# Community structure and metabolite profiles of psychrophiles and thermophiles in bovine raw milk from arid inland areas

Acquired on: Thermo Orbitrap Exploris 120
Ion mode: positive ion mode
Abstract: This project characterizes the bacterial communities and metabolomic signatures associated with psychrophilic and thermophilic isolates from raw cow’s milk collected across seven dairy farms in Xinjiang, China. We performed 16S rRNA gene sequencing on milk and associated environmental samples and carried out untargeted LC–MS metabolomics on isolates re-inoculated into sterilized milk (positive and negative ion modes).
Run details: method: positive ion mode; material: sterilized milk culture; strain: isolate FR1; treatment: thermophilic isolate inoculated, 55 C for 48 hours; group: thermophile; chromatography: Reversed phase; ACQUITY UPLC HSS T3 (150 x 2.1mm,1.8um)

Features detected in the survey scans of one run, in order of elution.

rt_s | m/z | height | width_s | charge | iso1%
253 | 480.8028 | 2.0e5 | 2 | 2 | 57
253 | 738.4502 | 2.0e5 | 2 | 2 | 56
253 | 491.7939 | 1.4e5 | 2 | 2 | 60
253 | 472.2895 | 1.2e5 | 3 | 2 | 56
253 | 614.3874 | 1.0e5 | 2 | 2 | 65
253 | 713.3587 | 1.0e5 | 3 | 1 | 36
254 | 708.4024 | 4.5e5 | 3 | 1 | 34
254 | 251.1862 | 1.8e5 | 4 | - | -
254 | 469.3288 | 1.5e5 | 3 | 1 | 29
254 | 474.2936 | 1.2e5 | 3 | 2 | 39
254 | 502.8163 | 1.4e5 | 3 | 2 | 63
254 | 200.5217 | 1.4e5 | 3 | 3 | 48
255 | 494.3030 | 1.1e5 | 2 | 2 | 59
255 | 511.3294 | 6.2e5 | 2 | 2 | 56
255 | 474.3290 | 4.0e5 | 3 | 1 | 22
255 | 273.1683 | 3.2e5 | 5 | - | -
255 | 300.2789 | 2.7e5 | 3 | 2 | 39
255 | 513.8072 | 1.4e5 | 2 | 2 | 43
255 | 496.3062 | 1.4e5 | 2 | 2 | 45
255 | 400.2556 | 1.1e5 | 5 | - | -
255 | 533.3426 | 6.0e5 | 3 | 2 | 47
255 | 752.4290 | 3.3e5 | 2 | 1 | 33
255 | 524.8292 | 1.4e5 | 2 | 2 | 53
255 | 516.3158 | 1.2e5 | 3 | 2 | 53
255 | 535.8204 | 1.2e5 | 3 | 2 | 58
257 | 555.3557 | 4.0e5 | 3 | 2 | 57
257 | 413.6993 | 2.7e5 | 2 | 2 | 46
257 | 444.2820 | 1.2e5 | 4 | - | -
257 | 557.8334 | 1.1e5 | 2 | 2 | 44
257 | 546.8426 | 1.0e5 | 3 | 2 | 47
257 | 787.3798 | 2.6e5 | 2 | 1 | 48
257 | 407.2452 | 1.8e5 | 2 | 2 | 39
257 | 518.3553 | 2.4e5 | 4 | 1 | 28
258 | 577.3689 | 3.3e5 | 2 | 2 | 59
258 | 429.2584 | 2.0e5 | 3 | 2 | 37
258 | 262.1811 | 1.0e5 | 3 | - | -
258 | 255.1065 | 1.8e5 | 2 | 2 | 25
259 | 599.3822 | 3.0e5 | 2 | 2 | 56
259 | 359.0161 | 1.1e5 | 3 | 1 | 16
259 | 109.1015 | 3.9e5 | 3 | 1 | 9
